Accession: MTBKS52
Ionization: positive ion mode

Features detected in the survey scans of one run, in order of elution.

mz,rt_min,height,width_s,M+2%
453.784,17.93,4.7e1,2,-
139.990,17.93,3.3e1,3,-
129.960,17.93,2.0e1,4,-
158.009,17.93,1.6e1,4,-
112.960,17.94,5.4e1,18,-
156.968,17.94,4.6e1,4,-
149.957,17.94,4.2e1,12,-
287.894,17.94,4.2e1,4,-
246.868,17.94,3.8e1,5,-
363.793,17.94,3.1e1,5,-
271.891,17.94,2.7e1,4,-
139.968,17.94,4.4e1,4,-
263.866,17.94,2.9e1,6,-
455.769,17.95,3.5e1,10,-
110.520,17.95,3.4e1,17,-
338.841,17.96,4.1e1,4,-
199.991,17.96,2.4e1,6,-
405.804,17.96,2.0e1,5,-
187.958,17.96,1.9e1,8,-
130.009,17.96,1.3e1,3,-
414.745,17.97,5.2e1,4,-
206.433,17.97,1.7e1,8,-
127.459,17.97,1.7e1,7,-
108.962,17.97,1.5e1,4,-
136.464,17.97,1.1e1,7,-
309.841,17.98,2.9e1,7,-
165.450,17.98,2.6e1,3,-
472.769,17.98,1.3e1,5,-
305.867,17.99,4.5e1,4,-
350.868,17.99,3.2e1,4,-
387.816,17.99,1.8e1,6,-
194.924,17.99,1.3e1,7,-
518.200,17.99,1.1e1,3,-
210.924,17.99,5.2e1,8,-
385.827,17.99,4.5e1,12,-
146.980,17.99,2.5e1,5,-
336.865,17.99,1.7e1,4,-
307.854,17.99,1.4e1,3,-
531.746,18.00,2.2e1,5,-
136.461,18.00,1.2e1,8,-
386.826,18.01,3.2e1,6,-
453.789,18.01,1.5e1,3,-
402.830,18.01,1.5e1,3,-
152.995,18.01,1.4e1,4,-
225.899,18.01,1.3e1,5,-
185.965,18.02,5.3e1,6,-
125.472,18.02,2.2e1,9,-
132.974,18.02,1.3e1,10,-
117.961,18.02,1.3e1,2,-
294.852,18.02,1.2e1,3,-
310.851,18.03,4.6e1,18,-
305.874,18.03,3.9e1,3,-
134.474,18.03,2.0e1,9,-
183.963,18.03,1.1e1,4,-
210.927,18.04,4.4e1,3,-
133.972,18.04,2.4e1,9,-
304.886,18.04,1.9e1,5,-
156.969,18.05,2.8e1,5,-
420.780,18.05,1.3e1,3,-
648.618,18.05,1.1e1,4,-
382.803,18.05,1.1e1,5,-
131.972,18.05,2.5e1,17,-
249.394,18.05,2.4e1,7,-
426.848,18.05,1.8e1,4,-
527.704,18.05,1.2e1,3,-
386.833,18.06,2.9e1,8,-
299.856,18.06,1.6e1,5,-
574.694,18.06,1.2e1,4,-
580.674,18.06,1.1e1,5,-
174.453,18.06,1.1e1,3,-
142.963,18.07,5.3e1,4,-
241.395,18.07,1.3e1,7,-
269.902,18.07,1.1e1,8,-
311.844,18.08,1.1e1,11,-
305.866,18.09,4.2e1,4,-
185.960,18.09,3.9e1,4,-
256.896,18.09,1.9e1,8,-
153.947,18.09,1.3e1,3,-
500.773,18.09,1.2e1,5,-
303.882,18.10,2.6e1,6,-
187.963,18.10,1.3e1,10,-
131.931,18.10,1.3e1,10,-
127.461,18.10,1.1e1,2,-
185.918,18.10,1.7e1,8,-
282.863,18.10,1.6e1,4,-
275.895,18.11,3.8e1,8,-
144.983,18.11,2.1e1,4,-
165.448,18.12,4.2e1,12,-
117.959,18.12,1.5e1,5,-
115.966,18.13,4.2e1,13,-
125.469,18.13,1.5e1,8,-
230.898,18.13,1.1e1,3,-
293.848,18.14,4.4e1,9,-
305.874,18.14,3.2e1,5,-
304.895,18.14,2.7e1,7,-
418.779,18.14,1.2e1,5,-
414.749,18.15,4.7e1,14,-
338.842,18.15,4.4e1,4,-
363.792,18.15,3.2e1,11,-
385.821,18.16,2.4e1,5,-
144.935,18.16,1.5e1,9,-
338.850,18.16,4.9e1,5,-
138.993,18.16,1.1e1,6,-
398.762,18.16,1.1e1,6,-
275.887,18.18,2.6e1,4,-
291.869,18.18,1.7e1,7,-
410.769,18.19,2.8e1,3,-
156.971,18.19,2.4e1,11,-
260.875,18.19,1.3e1,5,-
293.846,18.20,5.1e1,8,-
147.968,18.20,1.6e1,5,-
183.990,18.20,1.1e1,6,-
131.974,18.21,1.8e1,3,-
241.885,18.22,2.7e1,4,-
288.896,18.22,1.3e1,8,-
108.963,18.22,1.2e1,10,-
155.988,18.23,1.3e1,4,-
140.995,18.23,1.1e1,4,-
235.874,18.23,1.1e1,5,-
509.719,18.24,1.3e1,2,-
145.931,18.25,3.1e1,10,-
169.976,18.25,2.0e1,3,-
285.890,18.25,1.7e1,4,-
126.969,18.25,1.5e1,7,-
338.842,18.27,3.7e1,3,-
143.960,18.27,5.1e1,7,-
363.789,18.29,2.7e1,4,-
334.871,18.30,2.6e1,5,-
236.949,18.30,1.3e1,4,-
145.934,18.31,3.7e1,7,-
241.884,18.31,3.1e1,4,-
165.450,18.31,2.1e1,7,-
144.936,18.31,1.3e1,5,-
111.970,18.32,4.2e1,6,-
263.871,18.32,3.3e1,13,-
125.968,18.32,1.3e1,6,-
144.938,18.33,1.3e1,4,-
135.947,18.34,1.1e1,6,-
336.848,18.35,1.5e1,7,-
287.895,18.37,2.7e1,5,-
100.509,18.37,1.1e1,3,-
338.842,18.38,3.5e1,7,-
154.993,18.38,3.4e1,3,-
276.897,18.38,1.9e1,6,-
236.941,18.39,2.0e1,2,-
184.991,18.39,1.1e1,5,-
310.852,18.40,3.1e1,8,-
140.956,18.40,1.3e1,5,-
259.883,18.41,1.7e1,13,-
304.895,18.43,1.3e1,2,-
107.951,18.44,1.4e1,6,-
126.957,18.44,1.0e1,3,-
142.961,18.45,4.3e1,4,-
100.936,18.47,1.8e1,5,-
111.018,18.47,1.4e1,5,-
186.959,18.48,4.4e1,6,-
287.890,18.48,1.9e1,4,-
117.939,18.51,3.9e1,6,-
111.967,18.51,2.3e1,3,-
111.973,18.52,2.5e1,5,-
408.779,18.52,1.7e1,7,-
146.940,18.54,2.1e1,13,-
193.922,18.54,3.2e1,3,-
107.954,18.54,1.8e1,4,-
140.961,18.54,1.4e1,6,-
275.893,18.56,1.9e1,2,-
338.845,18.57,1.7e1,5,-
186.962,18.58,3.4e1,5,-
117.936,18.58,3.4e1,19,-
310.855,18.58,1.5e1,5,-
310.849,18.59,2.1e1,4,-
263.866,18.61,2.8e1,5,-
193.922,18.64,2.5e1,5,-
263.871,18.64,2.1e1,8,-
114.964,18.65,2.5e1,5,-
115.963,18.65,1.7e1,10,-
163.944,18.65,1.6e1,5,-
100.933,18.67,2.3e1,31,-
258.890,18.68,3.5e1,8,-
275.889,18.68,1.2e1,5,-
287.882,18.70,1.3e1,8,-
117.939,18.71,4.3e1,4,-
193.926,18.71,1.8e1,3,-
139.966,18.72,2.5e1,4,-
262.863,18.72,1.5e1,5,-
193.918,18.76,2.1e1,4,-
408.790,18.76,1.7e1,6,-
182.974,18.77,2.2e1,5,-
263.871,18.77,1.8e1,5,-
114.967,18.78,2.0e1,5,-
414.752,18.78,1.7e1,4,-
111.030,18.78,1.2e1,3,-
159.968,18.79,2.0e1,6,-
107.951,18.80,2.3e1,13,-
163.943,18.82,2.2e1,10,-
186.958,18.83,3.5e1,20,-
193.926,18.83,2.4e1,10,-
414.743,18.84,1.4e1,5,-
100.937,18.85,2.1e1,6,-
241.887,18.89,1.6e1,12,-
